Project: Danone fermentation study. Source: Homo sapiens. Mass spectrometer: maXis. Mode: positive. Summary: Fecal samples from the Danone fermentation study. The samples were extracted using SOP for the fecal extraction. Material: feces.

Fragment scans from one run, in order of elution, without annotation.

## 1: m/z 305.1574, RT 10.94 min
# ProductMz,Relative
305.1562,1.000
212.2386,0.026
303.1443,0.026
170.0326,0.024
81.0447,0.019
246.2033,0.017
91.0568,0.013
246.1036,0.011

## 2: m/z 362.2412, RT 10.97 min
# ProductMz,Relative
362.2411,1.000
226.9510,0.955
158.9637,0.548
90.9757,0.500
360.3669,0.040
227.9431,0.031

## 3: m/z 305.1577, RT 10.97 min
# ProductMz,Relative
305.1565,1.000
91.0543,0.091
212.2411,0.027
258.9553,0.015
90.9696,0.012
238.0082,0.012
212.2157,0.012
286.2309,0.012

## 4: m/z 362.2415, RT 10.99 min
# ProductMz,Relative
362.2404,1.000
226.9505,0.283
158.9628,0.203
90.9762,0.190
360.3605,0.030
294.7558,0.016
243.0944,0.015
331.9095,0.014
227.9561,0.011
185.0990,0.010
178.9561,0.009
108.9901,0.008
345.1183,0.007
162.0122,0.007
226.8782,0.007
313.3488,0.007
268.2899,0.006
193.1155,0.006

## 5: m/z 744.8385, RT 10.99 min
# ProductMz,Relative
744.8374,1.000
725.4988,0.880
725.8304,0.809
726.1684,0.545
726.5049,0.233
226.9515,0.179
200.9494,0.095
726.8367,0.058
743.1686,0.049
724.8102,0.044
742.8690,0.043
158.9606,0.043
705.6998,0.042
518.0640,0.036
362.9185,0.035
738.3334,0.035
726.7179,0.033
725.3125,0.030

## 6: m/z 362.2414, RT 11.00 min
# ProductMz,Relative
362.2410,1.000
226.9514,0.586
90.9772,0.327
158.9627,0.302
91.9804,0.017
156.0212,0.017
230.0623,0.016
158.1039,0.016
232.8689,0.016
359.8348,0.016
226.8118,0.014
360.1894,0.014
227.9572,0.013
159.9635,0.012

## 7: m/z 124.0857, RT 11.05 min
# ProductMz,Relative
124.0869,1.000
116.9704,0.113
115.9636,0.054
84.9526,0.020
115.9182,0.014

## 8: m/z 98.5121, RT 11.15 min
# ProductMz,Relative
87.0040,1.000
96.0089,0.972
97.0075,0.167
90.9483,0.133
95.0110,0.058
82.9960,0.043
74.9543,0.034
86.0053,0.031
80.9761,0.030
89.8976,0.021

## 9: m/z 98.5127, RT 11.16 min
# ProductMz,Relative
87.0049,1.000
96.0096,0.684
90.9481,0.185
97.0096,0.154
95.0105,0.102
77.9990,0.049
87.9484,0.025
96.1136,0.025

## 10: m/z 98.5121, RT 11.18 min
# ProductMz,Relative
96.0094,1.000
87.0041,0.949
97.0097,0.111
90.9471,0.049
95.0163,0.046
78.0022,0.032
86.0055,0.024
91.8794,0.021

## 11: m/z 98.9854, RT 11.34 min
# ProductMz,Relative
98.9835,1.000
87.0033,0.458
96.0098,0.205
77.9976,0.063
90.9454,0.060
92.0394,0.054
87.9892,0.052
87.0356,0.051

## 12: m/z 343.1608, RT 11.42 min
# ProductMz,Relative
163.0740,1.000
105.0304,0.208
164.0780,0.176
142.1337,0.092
306.8734,0.080
316.9323,0.073
197.0234,0.065
220.0393,0.063
341.2657,0.061
106.0380,0.059
170.9893,0.059
162.9443,0.055
256.8447,0.055
303.8501,0.055
317.8845,0.052
194.9662,0.050
139.0725,0.048
283.0222,0.048

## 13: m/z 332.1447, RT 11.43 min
# ProductMz,Relative
149.0605,1.000
150.0612,0.135
105.0315,0.109
268.8865,0.061
246.9629,0.026
226.8868,0.026
194.9401,0.024
299.3750,0.024
204.8542,0.023
97.0636,0.022
149.0134,0.022
258.8554,0.020

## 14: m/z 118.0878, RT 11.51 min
# ProductMz,Relative
118.0861,1.000
94.9437,0.184
76.9328,0.103
105.0370,0.089

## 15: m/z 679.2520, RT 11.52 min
# ProductMz,Relative
365.1350,1.000
337.1075,0.621
366.1429,0.188
338.1018,0.137
585.4626,0.121
467.0135,0.092
544.8502,0.092
163.0607,0.089
372.9863,0.089
579.1040,0.089
180.9932,0.080
246.0150,0.080
590.3872,0.080
637.6716,0.080
126.8325,0.076
367.1233,0.076
584.3170,0.076
628.6882,0.076

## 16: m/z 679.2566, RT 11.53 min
# ProductMz,Relative
365.1384,1.000
337.1056,0.849
366.1524,0.280
338.1068,0.217
233.0240,0.097
392.8690,0.094
532.2422,0.091
483.5182,0.085
105.0354,0.082
366.0481,0.082
558.5655,0.082
150.0669,0.079
450.8326,0.079
489.8034,0.072
616.7230,0.072
530.8351,0.069
541.4430,0.069
633.0304,0.066

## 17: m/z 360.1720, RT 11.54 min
# ProductMz,Relative
163.0748,1.000
105.0343,0.231
164.0819,0.123
314.8694,0.096
301.9133,0.090
284.8649,0.074
98.9836,0.072
315.8591,0.070
333.9008,0.063
337.9986,0.061
327.3520,0.058
317.0282,0.049
234.9041,0.047
250.8211,0.047
262.8654,0.047
346.3561,0.047
337.9565,0.045
213.9872,0.043

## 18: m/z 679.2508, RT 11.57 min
# ProductMz,Relative
365.1367,1.000
337.1057,0.530
366.1405,0.253
337.0722,0.130
338.1059,0.130
336.9948,0.104
475.8535,0.101
163.0562,0.082
630.5115,0.079
376.9185,0.073
369.1733,0.070
367.0781,0.068
406.0234,0.068
575.1884,0.068
581.8968,0.068
599.6803,0.068
187.9950,0.065
608.3907,0.065

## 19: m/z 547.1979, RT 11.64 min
# ProductMz,Relative
337.1043,1.000
526.9964,0.181
233.0777,0.157
474.8252,0.075
337.4138,0.069
338.1052,0.067
339.1071,0.051
399.0648,0.051
175.9742,0.046
234.0780,0.046
410.9047,0.044
430.8962,0.042
449.6880,0.042
526.5067,0.042
149.0605,0.041
253.0230,0.041
466.9234,0.041
480.7171,0.041

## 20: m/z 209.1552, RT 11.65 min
# ProductMz,Relative
149.0593,1.000
105.0326,0.238
156.9875,0.078
187.0226,0.076
191.1478,0.076
193.9304,0.071
87.0395,0.068
122.0879,0.068
85.9600,0.061
168.9923,0.056
204.9506,0.056
205.9319,0.056
176.9674,0.048
150.0613,0.040

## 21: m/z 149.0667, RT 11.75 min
# ProductMz,Relative
105.0319,1.000
135.1046,0.134
77.0377,0.109
127.0223,0.087
121.0657,0.082
113.8822,0.079
140.9393,0.064
146.9611,0.064
132.0053,0.057
107.9509,0.054
120.0765,0.052
106.0353,0.047

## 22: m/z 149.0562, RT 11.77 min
# ProductMz,Relative
149.0598,1.000
105.0348,0.110
95.0480,0.020
122.0188,0.020
130.0066,0.020
144.9815,0.018
135.1656,0.016
134.0967,0.011
130.9651,0.010
121.0291,0.010
130.0536,0.009

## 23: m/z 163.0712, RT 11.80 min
# ProductMz,Relative
105.0328,1.000
117.9797,0.281
118.9665,0.194
135.9877,0.189
139.9832,0.124
119.9600,0.111
109.0053,0.097
140.9826,0.097
160.0283,0.092
135.1081,0.088
97.9696,0.078
134.9478,0.078
143.9724,0.078

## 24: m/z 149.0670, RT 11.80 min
# ProductMz,Relative
105.0350,1.000
135.1085,0.130
134.0950,0.114
126.9926,0.077
131.9741,0.074
95.0487,0.067
121.9657,0.067
140.9509,0.060

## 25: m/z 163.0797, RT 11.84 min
# ProductMz,Relative
105.0319,1.000
104.9848,0.125
144.0442,0.095
120.9681,0.087
139.9806,0.087
151.1907,0.076
84.9598,0.074
135.0427,0.071
139.9690,0.071
132.9696,0.049
148.9619,0.044
159.9645,0.044

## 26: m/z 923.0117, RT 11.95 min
# ProductMz,Relative
923.0152,1.000
789.9929,0.412
677.9781,0.231
565.9605,0.199
321.9295,0.152
339.9396,0.082
433.9537,0.074
454.9347,0.069
247.9324,0.063
341.9393,0.060
790.9953,0.056
678.9835,0.053
675.9835,0.052
545.9561,0.050
451.9555,0.048
453.9510,0.047
229.9147,0.045
543.9608,0.044

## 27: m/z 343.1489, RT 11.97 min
# ProductMz,Relative
163.0749,1.000
105.0357,0.310
164.0781,0.150
205.0403,0.069
126.9899,0.044
165.0799,0.044
114.1346,0.041
123.0448,0.038
180.9948,0.037
137.0926,0.035
263.0692,0.035
252.9189,0.030
285.0497,0.028
308.8503,0.028
315.0456,0.028
319.8687,0.028
325.9151,0.028
106.0377,0.025

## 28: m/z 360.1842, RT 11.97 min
# ProductMz,Relative
163.0752,1.000
164.0759,0.163
105.0358,0.105
331.8618,0.091
197.8836,0.072
296.8579,0.068
317.8802,0.063
149.0617,0.059
213.8433,0.059
177.0589,0.054
325.0972,0.052
302.9559,0.048
313.7971,0.048
179.9627,0.037
313.8847,0.037
335.8615,0.035
347.8532,0.035

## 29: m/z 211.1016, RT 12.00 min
# ProductMz,Relative
149.0593,1.000
105.0328,0.460
150.0622,0.213
188.9272,0.098
117.9936,0.061
206.9300,0.061
186.9654,0.046
130.0817,0.043
146.9823,0.039
149.0103,0.035
170.9361,0.035

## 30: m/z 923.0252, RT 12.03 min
# ProductMz,Relative
789.9890,1.000
677.9806,0.712
565.9653,0.318
321.9310,0.304
247.9312,0.221
790.9879,0.198
678.9775,0.180
319.9336,0.157
453.9467,0.153
433.9433,0.121
245.9390,0.119
229.9224,0.111
657.9724,0.105
266.9321,0.092
342.9197,0.092
340.9248,0.087
543.9500,0.083
339.9477,0.077
